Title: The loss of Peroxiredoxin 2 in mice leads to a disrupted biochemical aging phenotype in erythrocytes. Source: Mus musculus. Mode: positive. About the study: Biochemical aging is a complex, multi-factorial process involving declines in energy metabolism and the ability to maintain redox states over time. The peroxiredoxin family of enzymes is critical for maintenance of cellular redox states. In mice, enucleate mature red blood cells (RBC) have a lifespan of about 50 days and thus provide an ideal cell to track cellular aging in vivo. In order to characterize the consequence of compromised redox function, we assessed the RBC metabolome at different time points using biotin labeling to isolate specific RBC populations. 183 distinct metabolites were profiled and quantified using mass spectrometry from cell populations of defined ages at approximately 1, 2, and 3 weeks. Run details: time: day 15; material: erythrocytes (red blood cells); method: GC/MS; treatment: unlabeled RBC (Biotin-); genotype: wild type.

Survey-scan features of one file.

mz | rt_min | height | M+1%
185.2 | 14.73 | 8.7e5 | -
214.3 | 14.73 | 8.2e5 | -
110.2 | 14.73 | 8.1e5 | -
187.2 | 14.73 | 8.1e5 | -
116.1 | 14.73 | 8.0e5 | -
142.2 | 14.73 | 8.0e5 | -
301.3 | 14.73 | 7.9e5 | -
197.2 | 14.73 | 7.8e5 | -
191.2 | 14.73 | 7.8e5 | -
205.3 | 14.73 | 7.7e5 | -
246.3 | 14.73 | 7.7e5 | -
162.2 | 14.73 | 7.6e5 | -
259.3 | 14.73 | 7.5e5 | -
174.2 | 14.73 | 7.3e5 | -
80.2 | 14.73 | 6.5e5 | -
227.2 | 14.73 | 6.5e5 | -
68.1 | 14.73 | 6.3e5 | -
340.4 | 14.73 | 6.2e5 | -
274.3 | 14.73 | 6.2e5 | -
366.7 | 14.73 | 6.2e5 | -
200.3 | 14.73 | 6.0e5 | -
245.3 | 14.73 | 5.6e5 | -
273.3 | 14.73 | 5.5e5 | -
228.2 | 14.73 | 5.5e5 | -
196.2 | 14.73 | 5.3e5 | -
156.2 | 14.73 | 5.2e5 | -
179.2 | 14.73 | 5.2e5 | -
229.2 | 14.73 | 5.0e5 | -
172.2 | 14.73 | 5.0e5 | -
202.2 | 14.73 | 4.8e5 | -
186.2 | 14.73 | 4.8e5 | -
216.2 | 14.73 | 4.7e5 | -
103.1 | 14.73 | 4.6e5 | -
325.2 | 14.73 | 4.5e5 | -
53.1 | 14.73 | 4.5e5 | -
183.2 | 14.73 | 4.4e5 | -
78.1 | 14.73 | 4.2e5 | -
241.3 | 14.73 | 4.1e5 | -
61.0 | 14.73 | 4.0e5 | -
352.3 | 14.73 | 4.0e5 | -
198.3 | 14.73 | 3.9e5 | -
283.2 | 14.73 | 3.8e5 | -
176.2 | 14.73 | 3.8e5 | -
66.2 | 14.73 | 3.6e5 | -
190.3 | 14.73 | 3.5e5 | -
188.3 | 14.73 | 3.5e5 | -
105.1 | 14.73 | 4.4e6 | -
106.1 | 14.73 | 1.5e6 | -
118.1 | 14.73 | 1.2e6 | -
70.2 | 14.73 | 1.0e6 | -
367.4 | 14.73 | 9.5e5 | -
115.1 | 14.73 | 8.5e5 | -
82.1 | 14.73 | 7.4e5 | -
101.1 | 14.73 | 5.4e5 | -
212.3 | 14.73 | 4.8e5 | -
104.1 | 14.73 | 4.7e5 | -
169.2 | 14.73 | 4.4e5 | -
141.2 | 14.73 | 4.3e5 | -
254.3 | 14.73 | 4.1e5 | -
89.1 | 14.73 | 3.8e5 | -
181.3 | 14.73 | 3.4e5 | -
194.2 | 14.73 | 3.3e5 | -
280.7 | 15.40 | 4.7e5 | -
206.5 | 15.54 | 6.8e5 | -
147.3 | 15.65 | 4.2e5 | -
341.1 | 15.67 | 5.1e5 | -
206.4 | 16.09 | 4.6e5 | -
206.3 | 16.23 | 4.2e5 | -
311.4 | 16.40 | 7.2e5 | 20
206.3 | 16.40 | 3.6e5 | -
206.4 | 16.50 | 3.9e5 | -
206.4 | 16.73 | 3.8e5 | -
206.2 | 16.92 | 3.6e5 | -
206.6 | 17.12 | 7.1e5 | -
206.3 | 17.48 | 3.8e5 | -
281.1 | 17.49 | 9.1e5 | -
72.4 | 17.66 | 3.7e5 | -
206.3 | 17.68 | 3.4e5 | -
206.6 | 17.77 | 8.8e5 | -
206.3 | 17.84 | 4.0e5 | -
